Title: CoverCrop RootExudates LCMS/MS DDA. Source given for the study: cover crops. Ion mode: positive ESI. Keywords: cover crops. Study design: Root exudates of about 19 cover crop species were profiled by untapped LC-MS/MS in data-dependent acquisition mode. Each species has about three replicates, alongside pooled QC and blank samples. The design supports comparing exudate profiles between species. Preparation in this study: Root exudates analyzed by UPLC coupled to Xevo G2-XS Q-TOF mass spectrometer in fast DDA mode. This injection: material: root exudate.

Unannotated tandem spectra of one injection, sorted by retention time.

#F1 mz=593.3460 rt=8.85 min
strong (>30%): 117.0914 174.0631 334.1457 486.5674 530.2504 535.2097 557.1960 557.3878 576.4804 577.2794

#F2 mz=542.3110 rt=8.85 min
strong (>30%): 117.0903 155.0723 191.1867 359.1868 363.2686 368.7159 395.3169 443.1223 497.2423 525.2104

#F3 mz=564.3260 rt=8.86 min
strong (>30%): 238.9266 251.1199 295.2424 327.9543 332.2360 348.3318 430.7085 435.2400 441.8185 476.7938

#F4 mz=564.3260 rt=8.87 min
strong (>30%): 133.1043 224.1320 274.2248 313.1205 376.1825 409.2357 441.8204 460.2207 524.3060 528.7589

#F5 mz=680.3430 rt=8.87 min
strong (>30%): 680.3467
medium (5-30%): 204.1238 221.1335 433.8556 512.2668 633.2849 658.3775
weak (<5%): 199.1290 624.8546 650.6919

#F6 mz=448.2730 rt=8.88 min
strong (>30%): 366.2198
medium (5-30%): 93.0741 201.1007 247.1308 247.1452 335.1704 366.2400 367.2224 367.2658 408.2383

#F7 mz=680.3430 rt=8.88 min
strong (>30%): 206.1358 235.1401 265.1193 267.1297 347.1523 557.1678 612.2758 629.8128 632.8472 658.2289

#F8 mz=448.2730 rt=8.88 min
strong (>30%): 366.2222 367.2249
medium (5-30%): 114.0972 170.1251 267.1249 317.2244 366.2570 367.1695 407.1219 408.2260

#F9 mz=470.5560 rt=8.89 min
strong (>30%): 89.0619 174.1405 219.1175 230.0691 284.1484 349.1162 367.1544 427.2343 443.1441
medium (5-30%): 304.1784

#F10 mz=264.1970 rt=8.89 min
strong (>30%): 211.1120 221.1113 221.1249 221.1351 223.9760 223.9890 232.1240 235.1405 249.1517 262.1642

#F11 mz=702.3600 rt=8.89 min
strong (>30%): 702.3666
medium (5-30%): 400.0932 544.2072 550.5980 661.0357 662.0494 669.2917
weak (<5%): 327.1601 370.2277 539.7911

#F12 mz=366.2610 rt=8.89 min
strong (>30%): 281.1487 327.1567
medium (5-30%): 91.0498 91.0575 137.0013 179.0727 238.2506 274.2296 275.2594 327.1396

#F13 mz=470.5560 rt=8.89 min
strong (>30%): 86.1106 95.0882 177.1671 217.0991 242.0365 245.1868 344.2517 389.2437 389.2632 439.2254

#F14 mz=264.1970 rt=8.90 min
strong (>30%): 106.0791 145.0706 152.1116 195.1201 221.1290 234.1279 235.1327 235.1451 236.1412 249.0911

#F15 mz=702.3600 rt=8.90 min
strong (>30%): 87.0425 97.9556 235.2230 269.1420 284.1609 314.1618 447.2158 471.1515 619.7728 658.0025

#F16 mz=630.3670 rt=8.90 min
strong (>30%): 199.1712 203.1776 247.1778 278.2012 306.2091 351.1977 357.1494 407.0049 407.1388 613.3021

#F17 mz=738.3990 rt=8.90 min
strong (>30%): 738.4078
weak (<5%): 143.1075 617.3921 650.4149 680.1027 694.0201 696.3898 716.9099 721.9006 734.0805

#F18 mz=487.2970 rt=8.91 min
strong (>30%): 364.2882 487.2899
medium (5-30%): 159.1138 224.1388 254.0928 259.1137 330.2308 405.2512 409.2284 469.2908

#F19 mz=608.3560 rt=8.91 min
strong (>30%): 225.1089 259.0996 321.7181 330.1418 345.1626 437.0764 462.9745 552.7909 570.5419 578.4023

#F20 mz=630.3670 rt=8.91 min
strong (>30%): 167.0710 199.1697 321.1502 342.9981 368.1157 515.2330 524.2921 572.3767 607.8341 609.0526

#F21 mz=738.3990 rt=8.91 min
strong (>30%): 738.4039
weak (<5%): 508.7416 513.2538 525.9724 544.3566 579.7988 629.4064 667.3734 678.2158 721.4462

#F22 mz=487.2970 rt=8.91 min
strong (>30%): 149.0238 215.0853 234.0886 335.2607 389.1874 403.2849 404.3026 405.0995 426.3158 469.3385

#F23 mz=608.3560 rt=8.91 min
strong (>30%): 608.3546
medium (5-30%): 85.0273 203.0656 215.1904 227.1523 355.0949 407.2215 408.3081 569.1492 569.2846

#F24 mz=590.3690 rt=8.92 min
strong (>30%): 428.3387
medium (5-30%): 138.0909 272.2585 387.1826 392.3244 410.3305 423.2477 429.3610 451.2326 590.3757

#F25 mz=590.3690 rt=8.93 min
strong (>30%): 428.3390 590.3766
medium (5-30%): 138.0921 272.2601 389.6567 410.3286 419.2118 429.3426 451.2285 455.2770

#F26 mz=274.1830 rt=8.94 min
strong (>30%): 81.0717 93.0678 121.1027 141.0792 147.1138 159.1287 186.1359 216.1487 233.0388
medium (5-30%): 147.1295

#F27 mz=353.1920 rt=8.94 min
strong (>30%): 81.0733 97.0351 112.9913 135.0536 138.0679 139.0723 193.1232 224.1462 226.2183 230.1992

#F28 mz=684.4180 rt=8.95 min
strong (>30%): 252.1965
medium (5-30%): 152.1066 270.2063 396.2448 496.3175 496.3375 497.3313 497.3448 514.3381 667.4297

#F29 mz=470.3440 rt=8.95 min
strong (>30%): 85.1018 89.0580 89.0683 90.0675 133.0865 171.1812 296.2172 356.7912 381.2827
medium (5-30%): 453.3029

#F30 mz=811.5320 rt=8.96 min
strong (>30%): 811.5374
medium (5-30%): 393.2242
weak (<5%): 388.2396 441.2979 555.2504 694.0671 730.9754 767.8931 778.4221 806.7478

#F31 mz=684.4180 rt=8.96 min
strong (>30%): 152.1069 252.1978 496.3315 497.3329 666.4161
medium (5-30%): 227.1214 227.1319 397.2374 415.2338 667.4373

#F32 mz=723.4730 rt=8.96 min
strong (>30%): 509.2986 577.3544 677.2850 680.0163 682.2388
medium (5-30%): 133.0920 579.0950 620.3563 667.1943 707.0381

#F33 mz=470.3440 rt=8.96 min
strong (>30%): 89.0607 133.0874
medium (5-30%): 71.0851 134.0901 157.1071 171.1776 180.1076 215.2054 327.2057 397.1718

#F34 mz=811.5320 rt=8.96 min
strong (>30%): 811.5432
weak (<5%): 432.2818 451.2029 632.3669 649.7450 686.0070 691.3672 696.0204 764.4878 790.4122

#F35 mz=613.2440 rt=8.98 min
strong (>30%): 226.0630 613.2504
medium (5-30%): 126.0201 139.0194 327.1492 342.1814 362.2241 405.1443 529.3431 591.9950

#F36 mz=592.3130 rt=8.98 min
strong (>30%): 419.1994 419.2112 451.2325
medium (5-30%): 359.1940 387.1838 387.2006 391.2199 442.2497 483.2620 515.2796

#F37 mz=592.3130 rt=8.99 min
strong (>30%): 387.1797 419.2049 451.2363
medium (5-30%): 297.1012 313.2034 420.2146 452.2414 483.2579 515.2919 532.3484

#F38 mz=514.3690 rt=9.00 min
strong (>30%): 89.0597 133.0869 351.1351
medium (5-30%): 85.1039 89.0659 133.0988 154.0594 177.1065 259.2289 359.1843

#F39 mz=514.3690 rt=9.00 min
strong (>30%): 89.0600 133.0885 351.1315
medium (5-30%): 85.1009 117.0878 171.1726 177.1144 371.2449 387.1824 391.2083

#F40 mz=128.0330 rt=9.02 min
strong (>30%): 102.0461
medium (5-30%): 78.0460 102.0558 126.0471
weak (<5%): 77.0378 78.0548 87.0228 90.0458 101.0347 103.0490

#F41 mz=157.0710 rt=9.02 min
strong (>30%): 141.0720 142.0768
medium (5-30%): 115.0531 115.0590 128.0618 129.0666 142.0881
weak (<5%): 127.0480 143.0778 154.0767

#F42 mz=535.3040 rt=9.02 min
strong (>30%): 535.3084
medium (5-30%): 98.9822 195.1164 269.2044 432.2900 437.2068 484.2373 495.2670 495.3146 517.3215

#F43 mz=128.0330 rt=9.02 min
strong (>30%): 102.0463
medium (5-30%): 78.0443 78.0492 102.0532 126.0459
weak (<5%): 77.0401 82.0324 89.0364 103.0492

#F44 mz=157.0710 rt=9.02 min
strong (>30%): 115.0515 128.0654 141.0662 141.0741
medium (5-30%): 127.0569 128.0582 129.0629 129.0738 142.0777 143.0851

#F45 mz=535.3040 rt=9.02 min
strong (>30%): 98.9845 133.0869 155.0466 227.1492 269.1920 270.1986 362.1991 498.8164 517.2983 517.3211

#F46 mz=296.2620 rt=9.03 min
strong (>30%): 57.0724 67.0513 81.0730 93.0684 95.0893 109.0989 123.1191 185.1209 238.1660 278.1619

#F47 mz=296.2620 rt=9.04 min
strong (>30%): 69.0707 81.0731 83.0824 95.0838 95.0921 109.0991 109.1078 151.1200 185.1222 253.1851

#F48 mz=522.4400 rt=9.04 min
strong (>30%): 309.3241
medium (5-30%): 105.0357 155.0864 173.1042 224.1682 244.9971 310.3335 315.2445 439.3869 443.2154

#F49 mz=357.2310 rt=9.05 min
strong (>30%): 149.1033 173.1025 173.1318 191.1395 191.1498 205.1584 219.1359 219.1461 233.1498 317.1925

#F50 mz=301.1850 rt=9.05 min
strong (>30%): 187.1110
medium (5-30%): 105.0699 109.1020 115.0540 118.0825 121.0470 159.1245 187.1233 188.1198 199.1118

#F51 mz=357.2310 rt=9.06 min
strong (>30%): 173.1322 191.1412 191.1509 219.1397 325.2985
medium (5-30%): 121.1054 192.1568 201.1265 233.1599 234.1713

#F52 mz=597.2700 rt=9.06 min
strong (>30%): 210.0874
medium (5-30%): 110.0387 123.0425 151.0786 309.1284 309.1455 311.1414 311.1540 580.3615
weak (<5%): 267.2181

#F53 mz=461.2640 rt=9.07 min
strong (>30%): 210.9209 379.1101
medium (5-30%): 211.9285 212.9189 251.9532 281.0015 361.1462 362.1401 380.0993 380.1201

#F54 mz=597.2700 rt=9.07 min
strong (>30%): 210.0862 597.2764
medium (5-30%): 151.0729 151.0819 195.1088 233.1050 309.1305 311.1476 396.2856 516.2123

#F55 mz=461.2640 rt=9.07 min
strong (>30%): 210.9221 210.9319 379.1110 381.1047
medium (5-30%): 146.9664 169.0188 223.1022 301.2313 380.1156 419.2782

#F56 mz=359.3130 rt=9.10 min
strong (>30%): 195.1879 277.2637
medium (5-30%): 196.1901 278.2653 278.2778
weak (<5%): 195.1670 319.2318

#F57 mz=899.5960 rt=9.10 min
strong (>30%): 899.5897
weak (<5%): 210.1178 416.1962 430.2603 693.3344 700.8767 741.8931 779.3674 830.4464 863.7287

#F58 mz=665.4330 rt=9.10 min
strong (>30%): 131.0681 269.1407 273.1590 307.1605 354.8997 367.1542 388.3478 395.0903 638.6624 648.8809

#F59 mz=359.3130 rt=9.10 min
strong (>30%): 195.1865 277.2669
medium (5-30%): 196.1845 196.1982 278.2654 319.2304
weak (<5%): 302.1715 313.2902 319.1685 327.2076

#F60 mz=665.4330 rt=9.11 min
strong (>30%): 155.1158 254.1754 263.2037 335.2224 358.2151 361.1372 451.7340 531.3319 625.3677 661.4101
